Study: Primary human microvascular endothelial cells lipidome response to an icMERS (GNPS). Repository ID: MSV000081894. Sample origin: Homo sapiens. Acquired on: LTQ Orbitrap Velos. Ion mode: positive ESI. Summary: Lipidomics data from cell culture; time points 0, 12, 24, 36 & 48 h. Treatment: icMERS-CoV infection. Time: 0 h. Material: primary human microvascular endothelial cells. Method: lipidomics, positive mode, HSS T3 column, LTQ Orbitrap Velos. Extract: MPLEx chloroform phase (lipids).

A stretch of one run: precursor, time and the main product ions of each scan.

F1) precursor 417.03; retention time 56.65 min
95.068	3
137.155	4
152.182	6
175.184	5
217.269	4
318.351	6
319.346	3
326.256	8
326.996	8
328.006	13
329.091	100
329.896	15
346.064	3
346.963	9
348.021	33
361.430	21
400.493	3

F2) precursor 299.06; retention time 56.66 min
135.995	83
177.032	100

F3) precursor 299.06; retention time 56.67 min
210.759	20
221.121	16
243.288	40
253.209	12
281.291	100
282.103	15
283.096	12

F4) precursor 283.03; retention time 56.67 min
114.082	77
188.201	85
267.730	100

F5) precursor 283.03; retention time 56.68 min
177.183	10
213.230	10
225.278	5
227.286	16
247.311	27
248.275	10
265.282	100
267.045	9
274.308	5

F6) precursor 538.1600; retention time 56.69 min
147.065	17
149.044	51
151.041	16
167.055	7
221.084	14
223.069	9
225.059	5
281.050	71
282.050	36
283.048	86
299.061	51
300.061	24
301.058	54
328.964	8
341.017	7
343.014	18
346.972	9
361.024	13
415.036	13
416.036	16
417.034	100
505.104	25

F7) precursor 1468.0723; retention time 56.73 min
391.446	8
485.258	9
577.466	100
578.556	37
604.694	9
707.632	8
708.520	7
718.503	48
719.639	43
725.102	6
734.658	30
735.482	25
736.351	10
749.058	8
750.449	67
751.554	79
777.702	9
966.054	7
966.783	13
967.917	20
1426.150	8
1439.051	9

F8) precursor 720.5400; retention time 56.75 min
184.073	100
185.076	10
186.077	3
280.299	5
577.519	2
578.521	2
579.524	25

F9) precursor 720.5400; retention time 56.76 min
184.058	7
577.565	10
578.791	25
579.561	100

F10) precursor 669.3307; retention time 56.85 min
277.305	10
295.245	75
339.997	26
650.423	4
652.192	100

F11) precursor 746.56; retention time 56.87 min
184.071	13
577.535	2
603.634	9
604.815	20
605.573	100

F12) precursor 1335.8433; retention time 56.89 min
309.306	100
337.415	51
770.706	22
783.718	9
786.794	48
787.793	51
796.907	18
797.779	17
798.774	19
811.109	17
811.894	19
812.766	29
951.605	9
961.866	10
970.667	10
1115.908	24
1282.370	9
1287.083	9
1307.005	15
1315.470	18
1319.298	48
1320.027	26

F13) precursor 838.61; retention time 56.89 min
184.060	56
185.083	12
186.093	6
653.642	100

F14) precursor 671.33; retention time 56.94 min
296.288	17
297.294	24
340.118	9
341.047	5
342.066	10
652.183	3
653.016	12
654.268	100

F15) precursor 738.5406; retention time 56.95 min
91.054	12
93.069	12
95.085	13
105.069	12
107.085	11
109.101	7
117.069	7
119.085	19
121.101	13
129.054	16
131.085	10
133.101	15
135.116	6
145.101	7
147.116	8
171.116	7
203.179	22
269.226	8
280.299	30
361.272	100
378.276	45
389.304	18

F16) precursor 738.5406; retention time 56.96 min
350.299	7
361.270	25
364.260	2
378.265	100
389.328	4
390.280	5
597.635	2
720.602	18

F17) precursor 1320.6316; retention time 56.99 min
610.707	17
611.639	35
628.933	25
629.694	74
630.731	26
631.747	34
699.877	13
782.851	15
787.796	16
791.813	12
792.876	16
795.865	13
810.718	80
811.731	42
917.979	12
953.931	25
954.847	43
955.996	15
1023.592	15
1116.069	31
1116.957	57
1117.934	100

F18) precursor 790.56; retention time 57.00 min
184.073	100
185.076	38
186.077	39
187.081	9
605.552	2
649.519	3

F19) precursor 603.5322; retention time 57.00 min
93.069	12
95.085	55
97.101	31
107.085	12
109.101	38
111.080	4
111.116	16
121.101	37
123.116	17
135.117	41
137.132	7
139.111	3
149.132	23
151.148	9
153.127	6
163.148	9
165.163	8
177.164	3
191.179	3
247.242	19
265.252	45
603.533	100

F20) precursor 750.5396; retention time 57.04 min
91.054	9
93.069	9
95.085	8
105.069	8
107.085	6
119.085	12
121.101	8
129.054	6
131.085	8
133.101	9
145.101	6
184.073	100
185.076	21
186.077	8
203.179	8
266.283	13
292.299	7
359.257	8
361.273	36
364.260	23
387.288	100
390.276	15

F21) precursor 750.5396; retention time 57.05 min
184.096	10
185.091	2
359.325	4
361.336	17
364.294	100
364.896	3
387.360	40
390.322	74
392.345	18
609.615	6
732.672	30

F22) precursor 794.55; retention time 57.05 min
184.079	16
651.686	2
652.873	16
653.656	100
654.281	3

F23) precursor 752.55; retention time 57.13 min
363.402	3
364.257	13
365.277	15
366.280	7
387.310	3
388.326	5
389.330	4
390.279	9
391.296	7
392.289	7
393.308	2
611.544	100
734.579	8

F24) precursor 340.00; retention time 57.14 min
91.008	8
95.085	3
104.016	4
105.024	7
107.054	3
121.019	7
124.022	3
130.991	100
168.988	2
196.983	15
216.989	5
218.985	9
230.020	9
248.011	3
263.011	3
276.042	74
309.994	3
340.004	85

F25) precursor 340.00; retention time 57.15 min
104.031	19
109.110	6
121.090	3
124.032	2
130.989	8
136.163	3
137.164	2
150.088	3
163.194	4
165.177	3
172.967	3
191.165	3
197.027	8
210.121	6
218.908	25
230.109	5
263.116	28
276.145	100
280.281	4
294.329	3
303.286	4
305.015	2

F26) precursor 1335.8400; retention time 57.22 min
515.653	14
628.764	29
646.875	16
770.732	15
780.727	32
782.705	15
786.746	47
795.764	43
796.754	56
797.829	17
798.654	37
810.765	13
812.825	42
952.763	34
970.190	17
970.834	29
1114.952	100
1132.847	43
1173.828	30
1265.030	12
1301.038	19
1317.937	73

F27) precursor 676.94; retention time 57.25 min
95.085	15
175.186	11
181.227	11
184.073	100
221.047	10
259.958	11
293.275	13
308.294	18
313.272	18
456.746	12
483.036	13
508.168	10
588.999	11
621.351	52
621.428	33
658.607	16
675.406	12

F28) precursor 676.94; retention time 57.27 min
184.036	4
293.309	4
349.327	4
364.336	11
365.190	4
367.421	14
369.457	5
408.434	4
535.671	6
536.630	3
537.489	4
565.460	5
593.388	10
617.666	3
618.847	3
619.855	3
621.456	100
631.657	3
640.899	3
658.716	54
659.736	20
660.690	3

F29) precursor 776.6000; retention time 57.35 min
184.106	53
185.102	15
186.084	6
361.323	4
364.265	21
387.307	32
390.277	100
390.926	5
413.376	10
416.402	17
418.429	4
591.674	4
635.587	7
758.692	23

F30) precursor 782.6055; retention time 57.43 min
184.078	100
599.562	4
627.594	6
641.612	88
723.520	26
